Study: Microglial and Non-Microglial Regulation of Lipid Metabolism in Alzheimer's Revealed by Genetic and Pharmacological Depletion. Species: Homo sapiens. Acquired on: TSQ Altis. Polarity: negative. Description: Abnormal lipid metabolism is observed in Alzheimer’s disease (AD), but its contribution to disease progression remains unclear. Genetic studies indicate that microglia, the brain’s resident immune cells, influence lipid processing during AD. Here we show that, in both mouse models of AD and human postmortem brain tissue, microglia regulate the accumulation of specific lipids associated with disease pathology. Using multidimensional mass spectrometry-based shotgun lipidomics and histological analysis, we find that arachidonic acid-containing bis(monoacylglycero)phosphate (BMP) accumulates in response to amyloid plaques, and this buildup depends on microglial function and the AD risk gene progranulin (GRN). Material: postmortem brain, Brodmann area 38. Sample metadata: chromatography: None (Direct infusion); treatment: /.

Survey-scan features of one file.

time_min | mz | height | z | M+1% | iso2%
0.68 | 985.4 | 5.3e4 | - | - | -
0.68 | 966.0 | 3.6e4 | - | - | -
0.69 | 719.6 | 9.1e4 | - | - | -
0.69 | 623.0 | 7.6e4 | - | - | -
0.69 | 653.1 | 6.4e4 | - | - | -
0.69 | 943.5 | 4.8e4 | - | - | -
0.69 | 995.2 | 4.3e4 | - | - | -
0.71 | 798.9 | 1.1e5 | - | - | -
0.71 | 619.5 | 1.1e5 | - | - | -
0.71 | 706.0 | 6.8e4 | - | - | -
0.71 | 880.4 | 5.9e4 | - | - | -
0.71 | 975.2 | 5.6e4 | - | - | -
0.71 | 979.1 | 4.9e4 | - | - | -
0.71 | 981.0 | 4.4e4 | - | - | -
0.71 | 926.4 | 4.2e4 | - | - | -
0.71 | 948.0 | 4.0e4 | - | - | -
0.72 | 736.3 | 1.4e5 | - | - | -
0.72 | 724.9 | 1.1e5 | - | - | -
0.72 | 854.2 | 8.0e4 | - | - | -
0.72 | 640.3 | 5.7e4 | - | - | -
0.72 | 829.0 | 5.6e4 | - | - | -
0.72 | 996.8 | 4.5e4 | - | - | -
0.73 | 878.7 | 7.5e4 | - | - | -
0.73 | 644.4 | 6.6e4 | - | - | -
0.73 | 705.3 | 5.9e4 | - | - | -
0.73 | 668.2 | 5.8e4 | - | - | -
0.73 | 912.9 | 5.8e4 | - | - | -
0.73 | 928.7 | 5.3e4 | - | - | -
0.73 | 968.8 | 4.7e4 | - | - | -
0.73 | 937.2 | 3.9e4 | - | - | -
0.75 | 784.0 | 1.0e5 | - | - | -
0.75 | 704.0 | 7.9e4 | - | - | -
0.75 | 757.0 | 7.6e4 | - | - | -
0.75 | 741.3 | 7.3e4 | - | - | -
0.75 | 683.8 | 7.1e4 | - | - | -
0.75 | 623.4 | 6.8e4 | - | - | -
0.75 | 891.1 | 5.5e4 | - | - | -
0.75 | 903.4 | 4.9e4 | - | - | -
0.75 | 954.6 | 3.7e4 | - | - | -
0.76 | 702.1 | 8.6e4 | - | - | -
0.76 | 815.5 | 8.5e4 | - | - | -
0.76 | 661.6 | 7.1e4 | - | - | -
0.76 | 966.7 | 5.3e4 | - | - | -
0.76 | 983.0 | 4.1e4 | - | - | -
0.78 | 665.6 | 1.3e5 | - | - | -
0.78 | 738.0 | 1.0e5 | - | - | -
0.78 | 645.8 | 8.2e4 | - | - | -
0.78 | 614.2 | 7.0e4 | - | - | -
0.78 | 846.2 | 4.3e4 | - | - | -
0.78 | 860.1 | 3.8e4 | - | - | -
0.78 | 994.3 | 3.3e4 | - | - | -
0.78 | 965.0 | 2.3e4 | - | - | -
0.79 | 649.5 | 1.0e5 | - | - | -
0.79 | 758.5 | 9.1e4 | - | - | -
0.79 | 923.4 | 5.8e4 | 1 | 81 | -
0.79 | 902.6 | 5.7e4 | - | - | -
0.79 | 936.2 | 4.5e4 | - | - | -
0.79 | 924.9 | 4.4e4 | - | - | -
0.79 | 969.4 | 4.1e4 | - | - | -
0.79 | 968.3 | 4.1e4 | - | - | -
0.80 | 851.4 | 7.8e4 | - | - | -
0.80 | 734.0 | 5.2e4 | - | - | -
0.80 | 894.9 | 4.9e4 | - | - | -
0.80 | 908.3 | 4.1e4 | - | - | -
0.80 | 955.6 | 3.4e4 | - | - | -
0.82 | 736.7 | 1.2e5 | - | - | -
0.82 | 670.8 | 6.9e4 | - | - | -
0.82 | 971.3 | 6.7e4 | - | - | -
0.82 | 704.4 | 6.5e4 | - | - | -
0.82 | 868.2 | 5.7e4 | - | - | -
0.82 | 939.4 | 4.6e4 | - | - | -
0.82 | 984.6 | 4.5e4 | - | - | -
0.82 | 946.3 | 3.7e4 | - | - | -
0.83 | 715.1 | 7.9e4 | - | - | -
0.83 | 608.5 | 7.9e4 | - | - | -
0.83 | 637.0 | 6.9e4 | - | - | -
0.83 | 640.7 | 5.6e4 | - | - | -
0.83 | 959.9 | 5.3e4 | - | - | -
0.84 | 712.7 | 8.4e4 | - | - | -
0.84 | 650.1 | 8.1e4 | - | - | -
0.84 | 656.6 | 6.9e4 | - | - | -
0.84 | 800.2 | 6.7e4 | - | - | -
0.84 | 973.3 | 6.1e4 | - | - | -
0.84 | 657.4 | 5.6e4 | - | - | -
0.84 | 909.1 | 5.4e4 | - | - | -
0.84 | 997.3 | 3.9e4 | - | - | -
0.86 | 715.4 | 8.8e4 | - | - | -
0.86 | 662.4 | 6.1e4 | - | - | -
0.86 | 627.5 | 5.4e4 | - | - | -
0.87 | 628.3 | 1.2e5 | - | - | -
0.87 | 853.8 | 7.1e4 | - | - | -
0.87 | 878.4 | 5.8e4 | - | - | -
0.87 | 978.1 | 3.5e4 | - | - | -
0.88 | 737.0 | 1.4e5 | - | - | -
0.88 | 858.3 | 8.2e4 | - | - | -
0.88 | 645.1 | 7.6e4 | - | - | -
0.88 | 948.0 | 2.4e4 | - | - | -
0.90 | 863.8 | 7.9e4 | - | - | -
0.90 | 902.2 | 4.3e4 | - | - | -
0.90 | 920.2 | 3.9e4 | - | - | -
0.90 | 998.1 | 3.9e4 | - | - | -
0.90 | 990.0 | 3.5e4 | - | - | -
0.90 | 984.3 | 2.8e4 | - | - | -
0.91 | 682.3 | 9.1e4 | - | - | -
0.91 | 662.9 | 6.6e4 | - | - | -
0.91 | 674.2 | 5.4e4 | - | - | -
0.91 | 604.2 | 4.9e4 | - | - | -
0.91 | 953.3 | 4.2e4 | - | - | -
0.92 | 632.8 | 7.8e4 | - | - | -
0.92 | 607.2 | 7.1e4 | - | - | -
0.92 | 652.1 | 6.8e4 | - | - | -
0.92 | 614.5 | 5.9e4 | - | - | -
0.92 | 617.5 | 5.6e4 | - | - | -
0.92 | 931.1 | 5.0e4 | - | - | -
0.95 | 878.0 | 5.3e4 | - | - | -
